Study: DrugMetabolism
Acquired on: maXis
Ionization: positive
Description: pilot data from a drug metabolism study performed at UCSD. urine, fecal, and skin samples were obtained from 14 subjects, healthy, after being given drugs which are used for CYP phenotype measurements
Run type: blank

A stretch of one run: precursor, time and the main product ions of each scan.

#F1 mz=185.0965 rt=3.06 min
strong (>30%): 145.1047 163.1144 181.1260
medium (5-30%): 75.0260 127.0917 138.0547 185.0976
weak (<5%): 77.0065 79.0190 79.0552 95.0176 127.9756 128.0934 141.9591 160.9865 163.0864

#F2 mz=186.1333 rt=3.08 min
strong (>30%): 145.1052 163.1155
medium (5-30%): 75.0258 127.0928 146.1068 164.1164 165.1117 181.1279 182.1296
weak (<5%): 77.0011 83.0834 84.9586 89.0402 93.0371 99.0619 121.0662 128.0937 161.0989

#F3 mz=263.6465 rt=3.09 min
strong (>30%): 191.0995 200.0977
medium (5-30%): 80.9482 83.0224 127.9975 132.9607 138.9860 149.0442 152.9556 158.0514 167.0571 182.0913 195.0019 196.9563 204.8674 209.1069 212.9432 224.0575

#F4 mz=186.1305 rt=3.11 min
strong (>30%): 127.0943 145.1046 163.1150
medium (5-30%): 75.0267 128.0989 164.1158 181.1251 186.1306
weak (<5%): 93.0366 99.0625 115.0567 144.9928 146.1054 155.0139 162.0080 163.0011 165.1137 167.0683

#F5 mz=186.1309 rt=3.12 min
strong (>30%): 145.1043 163.1152
medium (5-30%): 75.0273 127.0942 164.1180 181.1264 186.1307
weak (<5%): 83.0862 89.0389 99.0601 107.0495 121.0671 165.1137 181.0149 182.1792

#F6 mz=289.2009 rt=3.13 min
strong (>30%): 121.0123 137.0088 171.0135 223.1220 239.1136
medium (5-30%): 118.9952 122.0163 123.0119 153.0033 167.1082 172.0101 173.0122 214.0427 224.1181 252.9936 264.2593 265.0909 283.0623

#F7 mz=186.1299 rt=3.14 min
strong (>30%): 145.1051 163.1157
medium (5-30%): 89.0412 127.0928 164.1189 181.1263 186.1310
weak (<5%): 75.0260 77.0069 93.0372 99.0656 128.0938 147.0995 162.9960 170.0873 182.1232

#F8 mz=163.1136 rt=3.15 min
strong (>30%): 100.8814 105.0341 127.0938 128.0534 145.1080 149.0593
medium (5-30%): 79.0261 80.0030 86.0272 98.9869 109.0197 116.0047 132.9623 137.0569

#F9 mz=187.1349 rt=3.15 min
strong (>30%): 127.0931 145.1046 163.1142 164.1191 181.1261
medium (5-30%): 75.0264 77.0061 95.0322 99.0643 107.0522 128.0940 146.1036 147.1014 165.1053
weak (<5%): 83.0849 101.0398 181.0777 182.1290

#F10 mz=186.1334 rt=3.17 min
strong (>30%): 127.0937 145.1038 163.1146
medium (5-30%): 75.0262 77.0047 89.0421 164.1167 181.1250 186.1302
weak (<5%): 79.0198 93.0204 93.0389 122.0715 128.0935 129.0862 139.0836 146.1082 182.1289

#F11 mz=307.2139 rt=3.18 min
strong (>30%): 121.0132 137.0079 153.0044 155.0219 157.9893 171.0155 205.1098 223.1206 224.1250 239.1107 240.1127 289.2040
medium (5-30%): 95.0454 137.9926 188.9203 193.0523 233.1461 265.0724

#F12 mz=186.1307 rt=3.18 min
strong (>30%): 127.0924 145.1036 163.1136 181.1253
medium (5-30%): 75.0265 89.0435 144.9933 164.1168 186.1333
weak (<5%): 79.0192 84.9588 93.0380 94.0392 95.0182 107.0560 128.0973 159.9718 163.0544

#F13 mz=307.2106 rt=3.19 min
strong (>30%): 121.0141 223.1176 239.1144 307.2112
medium (5-30%): 137.0105 138.0088 153.0007 154.9989 155.0158 163.0018 171.0122 187.0989 205.0061 205.1052 222.1028 240.1111 289.2067 290.2056

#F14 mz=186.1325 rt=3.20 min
strong (>30%): 127.0948 145.1047 163.1158
medium (5-30%): 75.0267 89.0413 121.0669 164.1163 181.1232 186.1335
weak (<5%): 83.0892 85.0485 99.0678 103.0556 115.0589 125.1080 146.1039 163.0007 182.1309

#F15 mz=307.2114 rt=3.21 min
strong (>30%): 223.1190 307.2132
medium (5-30%): 83.0222 121.0125 137.0083 153.0036 155.0187 163.0029 171.0168 205.1063 221.0980 225.1202 239.0705 239.1027 240.1175 265.0670 284.0493 289.2027

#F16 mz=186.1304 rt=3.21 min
strong (>30%): 145.1051 163.1156 181.1239
medium (5-30%): 75.0267 127.0939 186.1322
weak (<5%): 84.0927 89.0401 93.0347 101.0420 103.0556 107.0469 121.0670 146.1061 162.0997 163.0799 164.1151 165.1246

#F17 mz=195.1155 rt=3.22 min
strong (>30%): 195.1155
medium (5-30%): 80.9510 98.9843 125.0291 135.0451 152.9697 170.9853
weak (<5%): 133.0837

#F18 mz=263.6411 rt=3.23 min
strong (>30%): 200.0998
medium (5-30%): 80.9486 114.9960 140.0397 144.9947 149.0442 153.0507 163.0060 166.1676 167.0590 178.9446 180.0062 189.1123 191.0011 201.0982 222.0052 222.9556 239.1170

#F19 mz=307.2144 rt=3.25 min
strong (>30%): 137.0069 223.1192 307.2130
medium (5-30%): 121.0145 153.0038 154.0102 155.0173 163.1177 166.0752 171.0101 205.0935 221.0996 224.1212 239.1113 240.1203 274.7525 289.2040 305.1519

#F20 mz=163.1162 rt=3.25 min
strong (>30%): 79.0169 123.0288 127.0958 128.0525 137.0538 140.0590 149.0658 161.0763 163.1146
medium (5-30%): 115.0607 121.9738 137.0116 139.9371 140.0323 145.0914

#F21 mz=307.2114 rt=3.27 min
strong (>30%): 205.1087 223.1171 239.1123 307.2158
medium (5-30%): 121.0129 137.0069 144.9921 153.0057 154.0072 155.0157 171.0118 172.0088 206.1094 221.1076 224.1219 240.1147 289.1923 290.2009

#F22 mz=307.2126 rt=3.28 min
strong (>30%): 137.0081 223.1169 239.1098 307.2128
medium (5-30%): 101.9864 121.0140 122.0116 153.0016 155.0201 171.0136 181.1289 205.1075 206.1063 221.1046 224.1150 265.0823 289.2008 305.2449

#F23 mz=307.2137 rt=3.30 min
strong (>30%): 137.0092 223.1186 239.1137 307.2101
medium (5-30%): 84.9639 121.0148 122.0141 138.0114 144.9893 153.0044 162.0110 171.0139 205.1060 221.1011 222.0982 240.1227 289.1423 289.2036

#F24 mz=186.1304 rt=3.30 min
strong (>30%): 163.1158
medium (5-30%): 75.0271 107.0526 127.0944 145.1043 146.1049 181.1246 186.1292
weak (<5%): 77.0084 79.0232 83.1011 89.0424 127.0358 164.1164

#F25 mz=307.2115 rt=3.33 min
strong (>30%): 121.0131 137.0079 153.0022 171.0124 205.1038 223.1170 239.1134 307.2142
medium (5-30%): 80.9508 144.9936 155.0199 172.0090 180.1032 194.1577 204.9714 206.0838 225.1292 266.9561

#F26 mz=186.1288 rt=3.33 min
strong (>30%): 127.0939 163.1145
medium (5-30%): 75.0263 85.1022 145.1035 164.1188 181.1244 186.1296
weak (<5%): 93.0416 121.0683 143.0869 163.0002 182.1334

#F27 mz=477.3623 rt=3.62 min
strong (>30%): 250.1770
medium (5-30%): 170.0411 177.0323 192.9171 222.8457 251.1825 252.1765 349.0043 372.9445 418.0346 418.9217 475.3046
weak (<5%): 268.1906 358.9110

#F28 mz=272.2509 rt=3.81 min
strong (>30%): 123.1165 155.0123 184.8846 207.2103 254.2447 256.2636 270.3222
medium (5-30%): 118.9925 178.9432 180.1087 206.9266 212.9048 214.9198 258.9956 262.9492

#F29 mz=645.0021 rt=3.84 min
strong (>30%): 346.9446 368.8760 402.8199 406.9836 430.8963 471.1571 507.9041 570.8317 603.0137 607.1445 625.6060 628.1649 643.2361 643.3365 644.9937
medium (5-30%): 411.7735 579.8335 642.3290

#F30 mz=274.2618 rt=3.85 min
strong (>30%): 233.1101 254.2513 255.2555

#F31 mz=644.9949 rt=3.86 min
strong (>30%): 83.0210 176.9723 239.0606 272.9047 344.0291 357.8228 397.8283 445.1394 463.1657 490.8745 498.7418 507.1120 524.9844 542.3909 546.6276 574.9760 589.0255 602.9969

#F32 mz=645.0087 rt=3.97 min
strong (>30%): 276.9231 608.4169 645.0152
medium (5-30%): 134.0900 258.0060 284.9195 396.8115 412.9283 417.2098 440.2162 455.1193 509.0183 510.7974 541.0181 552.1934 579.0114 582.0375 600.9839

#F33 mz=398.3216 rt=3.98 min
strong (>30%): 379.3125
medium (5-30%): 115.9607 193.1260 239.0881 298.9683 327.2226 337.1824 338.8945 341.1141 341.2565 369.2559 380.3124 381.3136 396.3182 398.3237

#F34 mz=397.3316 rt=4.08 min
strong (>30%): 379.3144
medium (5-30%): 139.0753 146.0405 236.9262 253.1654 253.9148 263.2419 268.0013 278.8351 298.9081 318.9813 321.3294 335.3468 355.2355 371.8886 380.3152 395.2275
weak (<5%): 131.9742

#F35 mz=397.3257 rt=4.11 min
strong (>30%): 379.3156 397.3283
medium (5-30%): 168.0688 193.1172 213.0547 214.9996 252.8588 275.9298 323.8451 327.1568 327.2557 329.1991 333.1480 355.2002 359.9445 361.2740 380.3178 381.3162

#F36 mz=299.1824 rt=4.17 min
strong (>30%): 299.1821
medium (5-30%): 160.9178 180.0725 191.1283 191.1823 206.9727 227.8997 242.9254 245.2155 279.2725
weak (<5%): 106.0784 177.9693 258.2728 279.2287 282.9697 284.2883 293.1265 297.2354

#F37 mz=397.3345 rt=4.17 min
strong (>30%): 379.3144 380.3205
medium (5-30%): 80.9480 157.0633 237.1402 311.1899 315.2162 321.3251 377.3035 378.1877 381.2679 381.3175 395.2334 395.2711
weak (<5%): 129.0689 169.0275 295.9204 311.1632

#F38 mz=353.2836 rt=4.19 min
strong (>30%): 75.0244 313.2903 331.3029
medium (5-30%): 125.0241 129.0723 139.0833 149.1336 161.0997 184.9986 209.0722 295.2797 305.1472 325.9761 331.2629 333.2922 335.6694 348.0607 353.2835

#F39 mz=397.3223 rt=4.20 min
strong (>30%): 379.3151 380.3152 397.3243
medium (5-30%): 80.9491 140.1185 168.0635 263.2619 267.2263 270.2426 278.9496 287.0309 291.1096 298.8093 371.8417 382.6721
weak (<5%): 210.9167 283.1664 395.2841

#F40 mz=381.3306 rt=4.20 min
strong (>30%): 381.3293
medium (5-30%): 82.9458 260.8347 296.1962 312.9996 331.2963 360.2514 363.3256

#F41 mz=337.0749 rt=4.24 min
strong (>30%): 337.0754
medium (5-30%): 208.0795 272.8938 277.2116 293.1273
weak (<5%): 140.0387 167.0708 199.9164 293.0158 335.2209 335.3144

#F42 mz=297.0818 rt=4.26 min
strong (>30%): 132.1210 207.0302 265.0154 281.0522 282.0454 283.0274 283.0539 292.0659
medium (5-30%): 97.0626 163.1498 167.0318 178.8860 211.0242 225.0530 249.9854 268.0004 273.1769 285.0326

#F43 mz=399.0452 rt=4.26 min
strong (>30%): 379.3110 380.3195 397.3264
medium (5-30%): 132.9626 185.0628 188.9716 251.2713 264.2720 298.8220 301.0125 304.3148 314.9984 333.0681 353.0422 368.1649 371.0523 381.3143 397.1799

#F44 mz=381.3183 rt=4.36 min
strong (>30%): 129.0462 145.0463 212.8565 213.1417 307.2701 349.2649 365.2435 365.3022
medium (5-30%): 115.9702 191.0847

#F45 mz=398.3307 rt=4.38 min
strong (>30%): 379.3135 380.3134 398.3253
medium (5-30%): 77.0128 227.2845 262.9134 313.1612 319.0951 321.3303 339.2589 378.3058 379.4005 381.3196
weak (<5%): 110.1047 143.0138 199.0725 340.8673 382.3098

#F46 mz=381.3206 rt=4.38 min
strong (>30%): 203.1348 218.9401 331.2041 336.8655 338.2283 379.2599 379.3181

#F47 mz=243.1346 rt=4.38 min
strong (>30%): 243.1351
medium (5-30%): 79.0540 80.9484 198.1365 201.1907 221.1444
weak (<5%): 205.1998

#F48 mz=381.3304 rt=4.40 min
strong (>30%): 381.3302
medium (5-30%): 83.0247 167.0633 172.0963 199.1016 296.8904 313.2030 314.9106 347.2335 347.2908 358.8878 359.2856 363.3087 364.3214 365.2459 365.2927 379.2299 379.3198

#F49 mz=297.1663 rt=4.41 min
strong (>30%): 81.0347 186.2181 243.1956 297.1665
medium (5-30%): 146.1073 148.1645 170.1253 195.1728 223.2585 236.9047 271.8410 295.1522

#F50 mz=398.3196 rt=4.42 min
strong (>30%): 379.3148 380.3185
medium (5-30%): 80.9509 158.0234 288.9799 317.0018 343.2267 346.9952 372.1819 381.3156 388.3264 396.3213
weak (<5%): 121.0985 178.0270 182.0090 262.9205 305.2883

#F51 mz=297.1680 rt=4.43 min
strong (>30%): 83.0847 95.0850 98.0593 107.0867 156.9470 158.9624 177.1641 179.1209 186.2202 204.1857 204.9277 211.2023 252.9551 253.1752 257.2531 279.2375 280.2373

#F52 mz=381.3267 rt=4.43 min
strong (>30%): 381.3307
medium (5-30%): 99.9849 129.0349 145.0410 192.8657 227.1217 238.1861 258.1524 299.1104 323.2233 324.8031 334.1914 335.1811 359.3426 363.3172 365.1636 365.2578 376.8616

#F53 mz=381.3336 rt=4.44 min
strong (>30%): 381.3304
medium (5-30%): 101.0792 251.2443 296.9290 319.2316 348.0023 379.3428
weak (<5%): 335.9460

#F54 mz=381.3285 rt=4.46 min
strong (>30%): 381.3282
medium (5-30%): 111.0441 172.1334 179.1106 190.8461 219.1362 234.1256 284.8542 298.8669 317.2384 317.3900 353.2158 361.1115 365.2922
weak (<5%): 336.8878 363.3186

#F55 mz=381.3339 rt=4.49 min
strong (>30%): 381.3310
medium (5-30%): 112.1163 127.0313 211.1609 269.7482 271.1628 311.0941 315.1717 341.2408 345.2297 359.2673 363.2928
weak (<5%): 326.9902

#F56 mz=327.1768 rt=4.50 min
strong (>30%): 327.1774
medium (5-30%): 77.0064 99.0812 111.1185 131.0509 133.0879 186.1338 243.9893 260.0306 285.2824 290.9492 299.1989 307.2171

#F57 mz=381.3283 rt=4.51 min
strong (>30%): 381.3300
medium (5-30%): 240.1210 319.8599 343.1109 363.3088 379.2844
weak (<5%): 107.9670 145.0442 317.2061 356.0646

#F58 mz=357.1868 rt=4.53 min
strong (>30%): 327.1747 357.1881
medium (5-30%): 77.0076 113.0785 123.0406 123.1159 136.0848 168.1829 171.1183 180.1256 185.1535 296.9420 314.2960 324.2354 328.1812 332.3046 333.3064 355.1813

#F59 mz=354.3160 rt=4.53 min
strong (>30%): 117.0689 331.3010 354.3188
medium (5-30%): 77.0054 79.0080 95.0146 111.0640 113.0769 129.0740 145.1010 147.0887 155.1838 277.1420 313.2888 314.2965 327.1755 332.3033 343.0115

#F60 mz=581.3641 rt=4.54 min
strong (>30%): 581.3619
medium (5-30%): 199.0897 221.1095 252.8994 252.9688 253.2074 261.1575 269.8798 270.0867 284.8514 297.8300 342.8165 371.1536 416.8155 499.7426 543.5309 555.7300 578.1207
